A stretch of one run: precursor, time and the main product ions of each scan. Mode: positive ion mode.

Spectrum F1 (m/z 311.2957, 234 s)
- Dominant, 40-100%: 311.299
- Intermediate, 10-40%: 239.238, 294.182
- Minor, 0-10%: 74.100, 84.083, 93.070, 95.091, 109.103, 137.060, 161.095, 168.096, 171.115, 194.143, 225.136, 227.179, 269.155, 293.259, 294.170, 294.207

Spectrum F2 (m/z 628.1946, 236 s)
- Dominant, 40-100%: 355.070, 371.102, 628.195
- Intermediate, 10-40%: 223.062, 266.999, 281.051, 341.019, 429.092, 445.119, 593.159
- Minor, 0-10%: 207.033, 241.074, 297.082, 339.044, 389.106, 414.270, 517.253, 611.302

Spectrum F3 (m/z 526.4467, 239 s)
- Dominant, 40-100%: 88.113, 526.445
- Minor, 0-10%: 88.076, 327.203, 341.181, 413.266, 473.435, 491.440, 509.402, 509.458

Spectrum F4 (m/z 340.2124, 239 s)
- Dominant, 40-100%: 340.213
- Intermediate, 10-40%: 128.054
- Minor, 0-10%: 69.071, 69.080, 84.082, 88.111, 100.114, 102.129, 109.104, 123.108, 160.024, 162.038, 299.165, 305.245, 323.211, 323.246

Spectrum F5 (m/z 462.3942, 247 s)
- Dominant, 40-100%: 444.383, 462.391
- Intermediate, 10-40%: 427.364, 445.373
- Minor, 0-10%: 69.075, 97.100, 135.077, 139.072, 147.066, 151.077, 165.088, 166.086, 177.089, 178.090, 189.094, 203.110, 217.123, 245.152, 341.016, 373.301, 402.382, 403.378, 421.305, 427.310, 429.082, 444.408, 445.116

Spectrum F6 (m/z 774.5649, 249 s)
- Dominant, 40-100%: 756.553
- Intermediate, 10-40%: 184.073

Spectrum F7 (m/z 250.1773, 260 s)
- Dominant, 40-100%: 250.179
- Intermediate, 10-40%: 166.132, 208.177
- Minor, 0-10%: 55.060, 95.084, 100.115, 107.068, 124.085, 125.070, 132.088, 148.085, 164.083, 166.106, 167.155, 191.147, 215.121, 233.166, 233.209

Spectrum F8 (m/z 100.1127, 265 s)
- Dominant, 40-100%: 55.057, 83.088, 100.114
- Minor, 0-10%: 53.043, 58.065, 59.065

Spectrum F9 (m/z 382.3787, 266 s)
- Dominant, 40-100%: 59.065, 365.294, 365.332
- Intermediate, 10-40%: 88.110, 324.328, 364.257
- Minor, 0-10%: 350.308

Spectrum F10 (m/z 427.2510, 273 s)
- Dominant, 40-100%: 427.253
- Intermediate, 10-40%: 179.003
- Minor, 0-10%: 59.061, 88.114, 89.122, 151.146, 164.982, 165.091, 180.980, 247.066, 263.050, 317.189, 329.147, 397.748, 410.308

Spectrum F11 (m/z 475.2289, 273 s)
- Dominant, 40-100%: 419.165, 475.228
- Intermediate, 10-40%: 418.161
- Minor, 0-10%: 117.012, 147.021, 147.117, 148.024, 149.026, 165.031, 166.033, 231.006, 305.032, 306.033, 307.040, 335.175, 361.097, 362.101, 363.103, 417.159, 418.186

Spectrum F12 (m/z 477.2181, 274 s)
- Dominant, 40-100%: 335.177, 361.097, 417.158
- Intermediate, 10-40%: 215.142, 223.051, 271.205, 279.113, 305.033
- Minor, 0-10%: 159.080, 193.040, 213.163, 243.173, 477.215

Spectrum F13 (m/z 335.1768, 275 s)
- Dominant, 40-100%: 149.021, 223.052, 243.176, 271.209, 283.144
- Intermediate, 10-40%: 57.076, 149.029, 159.081, 175.029, 175.109, 215.143, 252.167, 256.966, 269.195, 295.141, 318.232
- Minor, 0-10%: 213.162

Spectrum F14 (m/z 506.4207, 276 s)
- Dominant, 40-100%: 88.114, 506.421
- Intermediate, 10-40%: 377.087, 377.184, 433.158, 489.213
- Minor, 0-10%: 88.075, 116.143, 147.022, 227.201, 321.025, 377.162, 433.240, 489.249, 489.298

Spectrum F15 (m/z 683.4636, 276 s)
- Dominant, 40-100%: 623.312, 683.461
- Intermediate, 10-40%: 510.192, 511.188, 622.313
- Minor, 0-10%: 59.064, 217.152, 271.206, 279.110, 335.175, 336.180, 399.065, 453.114, 454.126, 509.188, 565.252, 566.256, 567.250, 624.315, 643.291

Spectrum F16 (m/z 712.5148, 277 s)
- Dominant, 40-100%: 88.112, 694.371
- Intermediate, 10-40%: 621.316, 694.358
- Minor, 0-10%: 88.081

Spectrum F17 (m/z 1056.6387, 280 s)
- Dominant, 40-100%: 621.312, 638.337
- Intermediate, 10-40%: 1056.646
- Minor, 0-10%: 419.315, 509.184, 565.248

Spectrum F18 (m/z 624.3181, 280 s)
- Dominant, 40-100%: 624.320
- Intermediate, 10-40%: 512.195, 568.257
- Minor, 0-10%: 216.147, 223.055, 224.057, 225.055, 226.060, 242.199, 271.205, 272.209, 273.211, 279.115, 280.117, 281.122, 282.126, 335.176, 336.180, 337.186, 338.187, 399.059, 435.157, 436.168, 454.122, 455.130, 456.131, 510.192, 511.191, 566.261, 567.259

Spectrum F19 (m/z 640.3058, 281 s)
- Dominant, 40-100%: 511.190, 623.315
- Intermediate, 10-40%: 510.189, 567.254
- Minor, 0-10%: 223.052, 224.056, 272.210, 273.213, 279.115, 280.119, 281.121, 335.178, 336.182, 337.184, 454.127, 455.129, 509.186, 566.252, 622.314

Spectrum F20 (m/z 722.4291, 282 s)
- Dominant, 40-100%: 621.312, 722.423
- Intermediate, 10-40%: 102.129
- Minor, 0-10%: 101.109, 433.155, 509.184, 565.248

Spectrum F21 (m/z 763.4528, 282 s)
- Dominant, 40-100%: 143.155
- Intermediate, 10-40%: 703.303, 763.456
- Minor, 0-10%: 143.117, 643.295, 722.250

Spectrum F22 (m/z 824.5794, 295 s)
- Dominant, 40-100%: 806.568, 824.578
- Intermediate, 10-40%: 184.074
- Minor, 0-10%: 765.502

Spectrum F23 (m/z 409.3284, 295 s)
- Dominant, 40-100%: 149.024, 150.027, 392.288, 409.332
- Intermediate, 10-40%: 167.035, 279.166, 280.162
- Minor, 0-10%: 57.072, 71.085, 113.134, 145.100, 149.097, 151.082, 163.080, 165.093, 168.039, 177.092, 191.111, 193.120, 195.106, 201.124, 223.135, 261.154, 261.196, 262.153, 265.177, 279.211, 293.218, 321.235, 349.096, 379.262, 391.331, 392.320, 392.356

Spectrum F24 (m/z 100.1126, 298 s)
- Dominant, 40-100%: 55.058, 83.089, 100.115
- Minor, 0-10%: 53.042, 58.069, 59.065

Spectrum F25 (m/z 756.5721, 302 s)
- Dominant, 40-100%: 597.489, 738.497, 756.582
- Intermediate, 10-40%: 184.071, 267.211, 313.275, 545.501, 738.533
- Minor, 0-10%: 81.074, 104.104, 137.137, 149.020, 159.119, 177.167, 191.178, 229.195, 231.218, 325.283, 327.307, 545.517, 597.517, 634.351, 738.560

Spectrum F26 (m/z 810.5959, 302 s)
- Dominant, 40-100%: 810.596
- Intermediate, 10-40%: 184.073, 792.585
- Minor, 0-10%: 311.252, 550.484

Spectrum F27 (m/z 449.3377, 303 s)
- Dominant, 40-100%: 59.063, 449.342
- Minor, 0-10%: 109.099, 147.118, 192.118, 298.290, 350.341, 366.217, 414.319

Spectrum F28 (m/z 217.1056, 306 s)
- Dominant, 40-100%: 217.106
- Intermediate, 10-40%: 98.979, 129.058, 158.010, 173.080
- Minor, 0-10%: 54.988, 98.970, 156.931, 157.974, 158.073, 158.092, 199.100, 200.093, 200.128, 200.198

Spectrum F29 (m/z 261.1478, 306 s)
- Dominant, 40-100%: 98.976, 141.005, 158.996, 160.000
- Intermediate, 10-40%: 88.116, 99.978, 140.002, 159.033, 160.035, 201.024, 201.061, 220.023, 220.064
- Minor, 0-10%: 105.072, 141.044, 160.011, 163.108, 200.022, 200.051, 200.945, 201.084, 208.176, 219.970, 226.134, 226.175, 244.158

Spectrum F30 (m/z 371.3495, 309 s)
- Dominant, 40-100%: 59.063, 129.056, 354.265, 354.368
- Intermediate, 10-40%: 59.070, 213.132, 297.132, 354.343
- Minor, 0-10%: 71.081, 111.044, 147.065

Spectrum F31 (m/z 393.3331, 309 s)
- Dominant, 40-100%: 149.024, 393.334
- Intermediate, 10-40%: 150.027, 151.029
- Minor, 0-10%: 55.055, 71.082, 72.092, 100.110, 109.101, 113.138, 121.028, 167.036, 168.033, 169.036, 280.167, 281.166, 297.922, 320.207

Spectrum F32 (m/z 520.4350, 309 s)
- Dominant, 40-100%: 88.112, 351.288, 520.429
- Intermediate, 10-40%: 369.306, 503.302, 503.371
- Minor, 0-10%: 88.078, 100.118, 133.089, 177.111, 184.071, 239.241, 369.288, 503.396

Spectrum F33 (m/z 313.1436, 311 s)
- Dominant, 40-100%: 91.055, 149.024, 313.147
- Intermediate, 10-40%: 205.086
- Minor, 0-10%: 128.043, 161.088, 170.041, 184.104, 239.077, 253.099, 254.140, 271.161, 296.124

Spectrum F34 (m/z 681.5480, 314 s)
- Dominant, 40-100%: 681.552
- Intermediate, 10-40%: 498.484, 622.479
- Minor, 0-10%: 468.473, 468.491, 474.468, 492.480, 621.324, 679.352

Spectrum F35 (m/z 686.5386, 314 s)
- Dominant, 40-100%: 675.538
- Intermediate, 10-40%: 184.073, 514.455, 638.449
- Minor, 0-10%: 474.472, 492.473, 639.453, 676.540

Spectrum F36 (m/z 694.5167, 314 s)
- Dominant, 40-100%: 694.517
- Intermediate, 10-40%: 579.536
- Minor, 0-10%: 74.100, 219.177, 280.264, 407.255, 448.785, 474.464, 475.471, 492.475, 493.478, 602.985, 621.341, 654.426, 664.982, 665.478, 677.437, 692.285, 692.787

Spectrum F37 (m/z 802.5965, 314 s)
- Dominant, 40-100%: 784.585, 802.593
- Intermediate, 10-40%: 184.073

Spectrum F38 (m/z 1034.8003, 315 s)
- Dominant, 40-100%: 697.525, 1034.789
- Intermediate, 10-40%: 638.457, 644.306, 698.513, 698.546
- Minor, 0-10%: 458.435, 514.456, 643.317, 644.341, 697.610

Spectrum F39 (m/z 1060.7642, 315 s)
- Dominant, 40-100%: 1060.757
- Intermediate, 10-40%: 697.523, 697.546, 698.531
- Minor, 0-10%: 261.103, 638.459, 837.502, 872.566

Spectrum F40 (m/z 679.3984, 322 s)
- Dominant, 40-100%: 184.073, 679.394
- Intermediate, 10-40%: 185.078
- Minor, 0-10%: 59.063, 621.343, 677.333

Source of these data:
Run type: pooled QC
Method: positive mode
Dataset: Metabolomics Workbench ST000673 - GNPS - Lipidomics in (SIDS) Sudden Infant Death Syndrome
